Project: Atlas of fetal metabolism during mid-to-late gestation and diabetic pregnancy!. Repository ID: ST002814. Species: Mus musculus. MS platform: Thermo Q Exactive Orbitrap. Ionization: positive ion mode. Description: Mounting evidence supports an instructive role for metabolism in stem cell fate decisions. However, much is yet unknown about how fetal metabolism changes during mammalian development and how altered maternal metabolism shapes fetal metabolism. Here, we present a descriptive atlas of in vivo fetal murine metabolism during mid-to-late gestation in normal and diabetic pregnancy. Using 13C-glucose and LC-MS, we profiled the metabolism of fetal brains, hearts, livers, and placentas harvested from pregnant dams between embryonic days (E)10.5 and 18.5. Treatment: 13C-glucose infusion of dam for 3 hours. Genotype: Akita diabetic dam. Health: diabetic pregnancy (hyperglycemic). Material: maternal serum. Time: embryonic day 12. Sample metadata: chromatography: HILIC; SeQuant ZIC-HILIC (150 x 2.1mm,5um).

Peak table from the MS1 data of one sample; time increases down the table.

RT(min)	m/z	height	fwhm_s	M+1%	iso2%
16.99	111.9787	1.9e4	17	-	-
17.04	160.8448	8.1e4	23	-	-
17.10	288.0055	4.6e4	66	-	-
17.10	277.0935	4.5e4	77	-	-
17.10	124.0867	1.8e4	183	-	-
17.16	166.1068	1.4e4	381	-	-
17.21	94.9204	1.7e4	27	-	-
17.27	721.6993	7.3e3	17	-	-
17.32	643.7572	8.2e3	27	-	-
17.38	663.7347	7.2e3	13	-	-
17.49	704.7236	6.1e3	17	-	-
17.55	635.7701	7.0e3	89	-	-
17.55	697.7404	6.4e3	66	-	-
17.55	95.0605	4.9e3	189	-	-
17.55	115.0946	4.6e3	31	-	-
17.60	685.7474	6.6e3	17	-	-
17.66	604.7699	7.6e3	106	-	-
17.66	117.1385	5.0e3	39	-	-
17.72	118.1202	6.9e3	63	-	-
17.72	740.7021	6.8e3	82	-	-
17.72	118.1000	6.5e3	231	-	-
17.72	593.7794	6.1e3	70	-	-
17.77	640.7473	6.9e3	146	-	-
17.77	118.0517	6.2e3	46	-	-
17.77	128.9144	6.1e3	25	-	-
17.83	848.7300	1.2e4	146	-	-
17.83	711.7648	6.4e3	49	-	-
17.83	699.7435	5.9e3	46	-	-
17.83	524.8183	5.1e3	46	-	-
17.83	102.0130	4.7e3	31	-	-
17.89	580.8102	3.3e4	153	-	-
17.89	764.7477	1.7e4	146	-	-
17.89	646.7592	1.0e4	135	-	-
17.89	661.7872	8.6e3	35	-	-
17.89	688.7505	7.8e3	82	-	-
17.89	746.7142	6.9e3	92	-	-
17.89	216.0656	6.9e3	154	-	-
17.89	588.7966	6.8e3	46	-	-
17.89	670.7994	6.2e3	25	-	-
17.89	681.7664	6.0e3	56	-	-
